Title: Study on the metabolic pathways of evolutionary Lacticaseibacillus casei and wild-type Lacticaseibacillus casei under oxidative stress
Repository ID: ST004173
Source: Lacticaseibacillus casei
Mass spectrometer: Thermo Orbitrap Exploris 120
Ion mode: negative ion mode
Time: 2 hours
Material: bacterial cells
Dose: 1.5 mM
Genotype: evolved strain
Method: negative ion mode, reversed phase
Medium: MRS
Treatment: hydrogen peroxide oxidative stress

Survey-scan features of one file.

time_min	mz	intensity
2.88	511.2162	1.7e6
2.88	227.1038	1.3e6
2.88	355.1987	7.6e5
2.88	625.2602	7.6e5
2.88	331.1785	5.1e5
2.88	734.7978	4.4e5
2.89	640.1935	3.4e6
2.89	358.1983	2.4e6
2.89	440.2271	8.7e5
2.89	639.3117	5.4e5
2.89	610.2847	2.9e6
2.89	559.2371	4.6e5
2.89	688.2986	4.4e5
2.90	315.1675	1.1e6
2.90	435.2005	9.3e5
2.90	484.2416	7.2e5
2.90	456.2103	3.2e6
2.90	201.0882	1.2e6
2.90	430.1945	1.1e6
2.90	890.4503	1.0e6
2.90	532.2262	7.7e5
2.90	538.2635	4.5e5
2.90	159.0776	4.4e5
2.90	116.0718	4.2e5
2.90	751.2919	4.1e5
2.91	469.2419	3.3e6
2.91	259.1301	2.2e6
2.91	736.2901	2.0e6
2.91	365.1597	1.2e6
2.91	637.2956	7.2e5
2.91	286.1773	5.1e5
2.91	369.2144	2.7e6
2.91	302.1359	1.4e6
2.91	881.3652	1.2e6
2.91	582.2894	1.1e6
2.91	457.2308	8.2e5
2.91	584.2561	7.1e5
2.91	941.4353	5.9e5
2.91	866.4037	4.2e5
2.91	485.2368	2.5e6
2.91	582.3255	1.5e6
2.91	341.1829	1.2e6
2.91	580.2744	1.2e6
2.92	722.3962	1.9e6
2.92	568.2742	1.3e6
2.92	341.1467	1.2e6
2.92	909.3783	1.2e6
2.92	389.0727	9.6e5
2.92	374.1570	8.8e5
2.92	359.1572	6.6e5
2.92	445.1940	5.9e5
2.92	316.1517	5.4e5
2.92	767.3340	5.1e5
2.92	491.2363	4.6e5
2.92	274.1410	2.0e6
2.92	386.2045	8.2e5
2.92	728.3420	5.6e5
2.93	344.1828	8.6e5
2.93	695.3006	8.5e5
2.93	657.2860	7.7e5
2.93	825.3315	5.2e5
2.93	976.4402	4.9e5
2.94	752.3228	1.9e6
2.94	217.1195	1.7e6
2.94	570.2535	1.1e6
2.94	357.2508	6.5e5
2.94	284.1618	6.5e5
2.94	284.1254	3.2e6
2.94	332.1466	1.6e6
2.94	330.2037	1.0e6
2.94	330.1675	1.0e6
2.94	853.3703	9.3e5
2.94	371.1937	8.8e5
2.94	710.3122	7.8e5
2.94	538.2276	5.6e5
2.94	455.2263	5.5e5
2.94	320.1021	5.4e5
2.94	502.2337	5.2e5
2.94	326.1360	5.1e5
2.95	493.2422	6.6e5
2.95	586.2482	6.6e5
2.95	215.1039	4.0e5
2.95	424.1839	1.4e6
2.95	497.2731	1.1e6
2.95	688.3529	9.7e5
2.95	662.1885	8.2e5
2.95	281.0815	7.5e5
2.95	610.3316	5.9e5
2.95	625.3003	4.6e5
2.95	527.2474	4.4e5
2.95	544.2270	4.3e5
2.95	349.1502	4.0e5
2.96	517.2269	2.1e6
2.96	767.8424	6.8e5
2.96	611.2324	6.0e5
2.96	624.2643	5.6e5
2.96	469.2064	5.1e5
2.96	470.2266	4.5e5
2.96	417.1993	4.2e5
2.96	452.2516	4.2e5
2.96	600.7129	3.8e5
2.96	304.1306	4.8e5
2.96	651.3479	4.4e5
2.97	712.3279	2.4e6
2.97	508.1690	1.7e6
2.97	416.1312	1.4e6
2.97	365.1468	9.9e5
2.97	754.3213	6.8e5
2.97	349.0807	1.9e6
2.97	300.1567	1.2e6
2.97	398.2047	1.1e6
2.97	600.2099	5.6e5
2.97	378.1796	4.4e5
2.97	286.1775	3.8e5
2.98	373.1730	1.6e6
2.98	624.3003	1.1e6
2.98	759.8284	6.1e5
2.98	227.1039	2.3e6
2.98	578.6891	1.7e6
2.98	316.1517	1.6e6
2.98	765.3550	1.3e6
2.98	288.1567	1.2e6
2.98	576.2347	9.0e5
2.98	833.3824	8.3e5
2.98	331.1623	5.3e5
2.98	412.1840	5.2e5
2.98	788.3395	4.5e5
2.98	443.2274	4.3e5
2.98	495.2578	4.2e5
2.98	275.1039	3.8e5
2.98	628.2584	8.6e5
2.98	526.2637	6.2e5
2.98	802.8462	4.9e5
2.98	321.1095	3.9e5
2.99	586.2848	2.8e6
2.99	330.2037	1.7e6
2.99	653.3631	5.0e5
2.99	676.3077	4.8e5
2.99	431.1786	4.0e5
2.99	399.1887	1.5e6
2.99	446.1686	9.9e5
2.99	831.3576	8.7e5
2.99	584.2692	6.7e5
2.99	533.2101	5.0e5
2.99	364.1281	4.8e5
2.99	579.2415	4.7e5
3.00	274.1410	3.2e6
3.00	428.2152	3.2e6
3.00	920.4129	1.6e6
3.00	472.2052	4.8e5
3.00	440.2517	2.4e6
3.00	773.3521	1.7e6
3.00	710.3484	1.3e6
3.00	358.1984	1.1e6
3.00	708.3329	1.0e6
3.00	318.1099	6.3e5
3.00	655.3064	4.1e5
3.01	754.3390	1.5e6
3.01	726.8228	1.2e6
3.01	719.2997	1.1e6
3.01	821.3502	1.1e6
3.01	389.0726	7.7e5
3.01	318.1672	5.7e5
3.01	369.2143	5.5e5
3.01	74.8081	4.9e5
3.01	438.2359	4.4e5
3.01	356.1463	2.6e6
3.01	556.2741	1.4e6
3.01	268.1780	1.4e6
3.01	632.3055	1.2e6
3.01	391.2086	8.8e5
3.01	805.3512	5.5e5
3.01	796.8462	4.5e5
3.01	397.2207	4.4e5
3.02	797.4172	1.0e6
3.02	579.1904	8.3e5
3.02	948.9292	7.5e5
3.02	798.3631	7.4e5
3.02	832.3547	5.0e5
3.02	734.3486	2.6e6
3.02	904.4183	1.2e6
3.02	809.3812	9.2e5
3.02	688.3167	6.4e5
3.02	971.9325	5.6e5
3.02	866.4017	5.4e5
3.02	667.3067	4.4e5
3.02	669.3215	4.2e5
3.03	936.4078	2.6e6
3.03	451.6290	2.1e6
3.03	904.2658	1.7e6
3.03	258.1460	1.6e6
3.03	300.1929	5.7e5
3.03	355.1986	5.6e5
3.03	509.1659	4.8e5
3.03	474.2211	4.6e5
3.03	778.3647	3.8e5
3.03	648.2737	2.6e6
3.03	609.6670	8.2e5
3.03	283.1201	8.0e5
3.03	454.2671	5.5e5
3.04	302.1359	1.7e6
3.04	585.2718	6.9e5
3.04	893.3829	6.7e5
3.04	302.1623	6.5e5
3.04	545.1298	4.1e5
3.04	443.1799	3.9e5
3.04	321.1094	1.7e6
3.04	275.1039	1.2e6
3.04	380.1461	4.7e5
3.04	973.4489	4.3e5
3.04	540.2792	4.1e5
3.05	851.4392	2.2e6
3.05	422.1568	1.5e6
3.05	751.8311	1.1e6
3.05	385.2092	5.8e5
3.05	500.2351	5.0e5
3.05	767.3704	4.7e5
3.05	754.2874	1.5e6
3.05	734.3119	1.1e6
3.05	484.2054	5.4e5
3.05	790.3386	4.0e5
3.05	308.1255	3.8e5
3.06	762.3064	6.9e5
3.06	830.3869	5.3e5
3.06	528.2798	4.7e5
3.06	930.4474	3.8e5
3.06	302.1722	9.6e5
3.06	654.1907	8.2e5
3.06	810.3644	5.4e5
3.06	308.1383	5.3e5
3.06	145.0506	5.0e5
3.06	335.1356	4.8e5
3.06	371.1936	4.8e5
3.06	995.4436	4.7e5
3.06	572.2687	4.0e5
3.06	402.1990	4.0e5
3.06	341.1829	3.3e6
3.06	245.1143	1.6e6
3.06	677.2899	1.3e6
3.06	543.2423	1.3e6
3.06	596.3052	7.2e5
3.06	527.2840	5.7e5
3.06	805.3866	5.3e5
3.06	316.1879	4.7e5
3.06	933.4461	4.3e5
3.06	594.2896	3.8e5
3.06	360.1412	3.8e5
3.07	613.2956	2.4e6
3.07	783.3462	1.8e6
3.07	525.2681	1.7e6
3.07	691.2793	1.2e6
3.07	628.2957	1.0e6
3.07	215.1037	7.8e5
3.07	251.1037	7.5e5
3.07	835.3984	5.9e5
3.07	862.3706	5.5e5
3.07	590.2496	4.8e5
3.07	514.2338	4.2e5
3.07	552.2790	2.4e6
3.07	559.2738	1.4e6
3.07	598.2841	1.3e6
3.07	586.2845	1.0e6
3.07	715.3274	1.0e6
3.07	470.1901	9.6e5
3.07	880.4188	8.0e5
3.07	631.1882	7.4e5
3.07	681.3220	6.5e5
3.07	421.1848	5.9e5
3.07	740.3596	5.2e5
3.07	439.2200	4.5e5
3.07	498.1369	4.0e5
3.08	470.2256	1.0e6
3.08	350.1357	9.8e5
3.08	569.6836	5.9e5
3.08	401.1120	4.1e5
3.08	365.1352	3.1e6
3.08	499.2523	1.8e6
3.08	513.2316	1.7e6
3.08	101.0244	1.6e6
3.08	780.3200	1.2e6
3.08	298.1409	1.1e6
3.08	341.1465	9.4e5
3.08	917.3714	8.1e5
3.08	292.1304	6.9e5
3.08	343.1298	6.1e5
3.08	977.4335	6.1e5
3.09	517.2269	2.5e6
3.09	278.1147	2.3e6
3.09	346.1619	2.1e6
3.09	344.1826	1.9e6
3.09	729.3033	1.6e6
3.09	728.3226	1.5e6
3.09	633.7906	1.5e6
3.09	676.3069	8.6e5
3.09	443.2265	6.4e5
3.09	843.3678	5.7e5
3.09	778.3759	5.7e5
3.09	852.3825	4.5e5
3.09	84.7052	4.4e5
3.09	290.0882	4.4e5
3.09	537.2680	3.9e5
3.09	281.0813	1.4e6
3.09	853.3701	1.1e6
3.09	806.3814	9.6e5
3.09	459.6265	8.1e5
3.09	776.3381	7.5e5
3.09	223.0725	7.4e5
3.09	180.0666	6.9e5
3.09	400.2201	5.6e5
3.09	743.8321	4.6e5
3.09	672.2814	4.3e5
3.10	229.1558	3.0e6
3.10	375.1886	1.0e6
3.10	348.1200	7.3e5
3.10	397.1742	6.6e5
3.10	359.0620	4.1e5
3.10	383.1457	4.0e5
3.10	508.1684	3.8e5
3.10	751.8066	3.3e6
3.10	620.2689	3.3e6
3.10	355.1986	2.7e6
3.10	806.3333	2.7e6
3.10	901.3764	1.1e6
3.10	949.4397	9.5e5
3.10	780.8494	7.4e5
3.10	322.1411	6.6e5
3.10	800.8300	6.5e5
3.10	657.3221	6.2e5
3.10	617.2612	4.9e5
3.10	318.1672	4.8e5
3.10	799.3605	4.1e5
3.10	743.2514	3.8e5
3.11	658.3045	7.3e5
3.11	308.1254	4.6e5
3.11	590.2697	4.4e5
3.11	245.1144	3.1e6
3.11	992.3966	1.5e6
3.11	286.1774	8.5e5
3.11	724.3643	6.3e5
3.12	358.1983	8.1e5
3.12	332.1255	7.7e5
3.12	557.2568	7.3e5
3.12	336.1567	6.6e5
3.12	464.1922	4.9e5
3.12	665.3268	4.7e5
3.12	501.2319	2.0e6
3.12	624.3002	1.7e6
3.12	573.2515	5.4e5
3.12	389.1929	5.2e5
3.12	893.8994	4.9e5
3.12	549.2793	4.8e5
3.12	849.3750	4.5e5
3.12	680.7946	4.2e5
3.13	582.2533	2.9e6
3.13	258.1461	2.5e6
3.13	826.3595	1.7e6
3.13	611.3165	1.5e6
3.13	640.2949	1.4e6
3.13	366.1670	4.2e5
3.13	330.2035	4.0e5
3.13	259.1302	8.3e5
3.13	600.3003	6.7e5
3.13	300.1931	5.7e5
3.13	752.3591	5.4e5
3.13	602.2798	4.9e5
3.13	201.1246	4.6e5
3.13	501.1642	4.4e5
3.13	865.8855	4.3e5
3.13	355.1624	1.9e6
3.13	403.1838	7.8e5
3.13	357.2507	6.5e5
3.13	750.3063	6.4e5
3.13	314.1361	5.1e5
3.13	667.3424	4.8e5
3.13	775.3503	4.6e5
3.13	875.4291	4.5e5
3.14	456.1743	1.2e6
3.14	293.1510	9.5e5
3.14	374.1727	9.3e5
3.14	394.1622	7.8e5
3.14	535.2265	5.3e5
3.14	332.1464	4.2e5
3.14	792.8332	4.0e5
3.14	449.2041	3.8e5
3.14	302.1724	1.5e6
3.14	727.3272	5.3e5
3.14	568.2386	4.4e5
3.14	527.2689	3.9e5
3.15	551.6878	2.5e6
3.15	330.1674	1.9e6
3.15	320.1619	1.2e6
3.15	183.1141	8.9e5
3.15	372.2141	7.6e5
3.15	387.1891	7.3e5
3.15	610.2492	6.4e5
3.15	788.8480	5.6e5
3.15	736.3652	5.2e5
3.15	431.1949	4.8e5
3.15	540.2299	4.7e5
3.15	512.2730	4.3e5
